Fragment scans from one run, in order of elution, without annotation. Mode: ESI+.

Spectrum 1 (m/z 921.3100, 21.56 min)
strong (>30%): 835.679 836.615
medium (5-30%): 490.540 736.644 757.537 834.964 860.173 861.467 862.701
weak (<5%): 492.266 634.521 652.359 706.314 728.447 737.380 738.654 789.644 792.543 853.163 870.470 886.260 903.747

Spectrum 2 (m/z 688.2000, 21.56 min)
strong (>30%): 149.045 221.084 223.080 341.017 342.018 343.015 344.016 345.014 357.067 359.058 361.026 362.026 363.024
medium (5-30%): 151.042 222.086 225.043 227.039 356.069 358.068 360.029 431.087 433.084

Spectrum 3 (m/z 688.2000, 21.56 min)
strong (>30%): 431.073 432.062 433.061
medium (5-30%): 342.111 343.098 345.078 355.057 356.149 357.060 358.073 359.106 429.042 430.102
weak (<5%): 221.138 223.181 268.976 284.306 297.201 341.055 344.027 447.232 449.186

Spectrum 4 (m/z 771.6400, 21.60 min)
strong (>30%): 184.020 630.533
medium (5-30%): 629.586 711.562 753.577
weak (<5%): 184.943

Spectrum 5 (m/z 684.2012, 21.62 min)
strong (>30%): 149.045 221.084 341.018 355.070 359.028 429.088
medium (5-30%): 147.066 207.032 223.064 225.043 239.095 266.999 281.051 285.009 299.062 400.984 475.002
weak (<5%): 167.056 295.103 324.985 415.036 418.994

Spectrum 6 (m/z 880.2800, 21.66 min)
strong (>30%): 237.079
medium (5-30%): 238.080 239.076
weak (<5%): 163.060 207.068 223.064 311.097 312.099

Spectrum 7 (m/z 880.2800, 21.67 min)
strong (>30%): 831.173
medium (5-30%): 237.046 609.226 830.460
weak (<5%): 238.048 239.011 311.168 829.314

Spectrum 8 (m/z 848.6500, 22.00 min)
strong (>30%): 184.008
medium (5-30%): 665.478 788.548 789.498 790.670 810.518
weak (<5%): 237.076 355.013 562.439 811.664 848.646

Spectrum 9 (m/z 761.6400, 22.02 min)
strong (>30%): 184.001
medium (5-30%): 185.013 186.032 743.590

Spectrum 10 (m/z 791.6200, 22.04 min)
strong (>30%): 184.073 185.077
medium (5-30%): 186.078
weak (<5%): 125.000 187.081

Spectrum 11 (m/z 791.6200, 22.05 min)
strong (>30%): 184.052 185.064
medium (5-30%): 186.076 762.138
weak (<5%): 187.078 576.586 782.013

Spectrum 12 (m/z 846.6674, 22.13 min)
strong (>30%): 661.583 787.585 788.641
medium (5-30%): 640.357 663.597 816.475
weak (<5%): 641.250 781.637 790.538 826.583 833.658 837.190

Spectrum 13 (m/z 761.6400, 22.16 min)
strong (>30%): 184.025 185.013
medium (5-30%): 186.073 743.591
weak (<5%): 742.651

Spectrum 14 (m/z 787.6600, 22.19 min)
strong (>30%): 184.042
medium (5-30%): 185.020 186.014 769.652
weak (<5%): 768.716

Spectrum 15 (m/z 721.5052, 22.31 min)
strong (>30%): 184.110 580.486 661.250 703.541 704.539
medium (5-30%): 185.212 345.223 412.159 416.301 435.198 479.312 597.656 623.516 634.092 658.543 663.605 674.534 692.406 694.581 702.742 713.044 716.278

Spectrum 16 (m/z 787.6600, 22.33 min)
strong (>30%): 184.014
medium (5-30%): 185.011 186.027 769.701
weak (<5%): 768.732

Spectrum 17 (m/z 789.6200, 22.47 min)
strong (>30%): 184.015
medium (5-30%): 185.050 745.571 746.521
weak (<5%): 186.080 729.614 770.670 771.753

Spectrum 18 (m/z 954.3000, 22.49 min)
strong (>30%): 237.079
medium (5-30%): 223.064 238.080 239.076
weak (<5%): 163.060 207.068 311.098

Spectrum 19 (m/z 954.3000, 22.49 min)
strong (>30%): 905.140
medium (5-30%): 237.017 683.121 904.427
weak (<5%): 238.052 239.060 609.117 682.155

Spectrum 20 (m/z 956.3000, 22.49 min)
strong (>30%): 237.079 238.080 239.076
medium (5-30%): 223.064 240.077
weak (<5%): 149.045 163.061 207.068 311.098 312.098 313.096

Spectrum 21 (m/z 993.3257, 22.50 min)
strong (>30%): 905.806 974.319 975.791 976.718
medium (5-30%): 336.084 459.514 763.358 770.852 807.958 810.602 811.704 844.603 848.587 855.859 857.679 881.866 903.919 908.792 932.743 934.628 948.956 955.830

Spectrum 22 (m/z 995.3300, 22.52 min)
strong (>30%): 742.552 810.331 817.831 935.730 951.045 976.468
medium (5-30%): 361.769 374.281 487.286 661.441 708.424 710.953 714.696 738.483 741.693 808.497 833.958 838.545 862.795 937.578 941.031 979.872

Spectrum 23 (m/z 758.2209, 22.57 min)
strong (>30%): 149.045 221.085 225.043 281.052 299.062 341.018 355.071 359.029 415.038
medium (5-30%): 147.066 184.074 207.033 239.096 282.052 285.010 300.063 326.966 342.019 344.977 360.030 416.038 429.089

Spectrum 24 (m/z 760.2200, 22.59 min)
strong (>30%): 149.045 184.073 221.084 225.043 281.051 282.052 283.048 299.061 301.059 341.017 343.016 355.070 357.068 359.029 361.026 415.037 417.035
medium (5-30%): 147.066 300.061 342.018 360.028 416.038

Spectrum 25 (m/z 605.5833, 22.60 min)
strong (>30%): 299.202 346.273 570.489 588.442
medium (5-30%): 569.548
weak (<5%): 300.219 345.374 586.910

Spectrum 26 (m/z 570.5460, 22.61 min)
strong (>30%): 225.108 254.195 272.217 299.159
medium (5-30%): 134.969 137.005 149.078 207.117 271.233 328.279 496.505
weak (<5%): 120.989 123.064 124.994 144.142 151.035 158.123 162.952 172.129 253.280 283.174 327.303

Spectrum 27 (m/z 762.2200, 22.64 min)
strong (>30%): 184.073
medium (5-30%): 149.045 221.084 281.051 282.052 283.048 299.061 301.059 343.015 357.068 361.026 417.035 419.033 431.085 638.585
weak (<5%): 151.041 223.081 300.062 342.018 358.067 418.034 433.088

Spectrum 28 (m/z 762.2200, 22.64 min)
strong (>30%): 183.969 280.953 283.041 504.991 507.086 638.501
medium (5-30%): 282.028 284.011 284.971 301.048 343.018 356.081 356.998 416.950 428.930 430.084 431.031 431.945 433.087 502.953 503.941 505.983

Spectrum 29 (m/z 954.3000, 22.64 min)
strong (>30%): 237.079
medium (5-30%): 223.064 238.080 239.076
weak (<5%): 163.061 207.068 311.098

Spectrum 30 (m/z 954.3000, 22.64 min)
strong (>30%): 905.176
medium (5-30%): 237.067 238.070 683.206 904.530
weak (<5%): 239.186 311.054 609.135 903.395

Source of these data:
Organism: Homo sapiens
Acquired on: LTQ Velos ETD
Clinical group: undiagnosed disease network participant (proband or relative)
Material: blood plasma
Method: LC-MS/MS lipidomics, positive mode
Project: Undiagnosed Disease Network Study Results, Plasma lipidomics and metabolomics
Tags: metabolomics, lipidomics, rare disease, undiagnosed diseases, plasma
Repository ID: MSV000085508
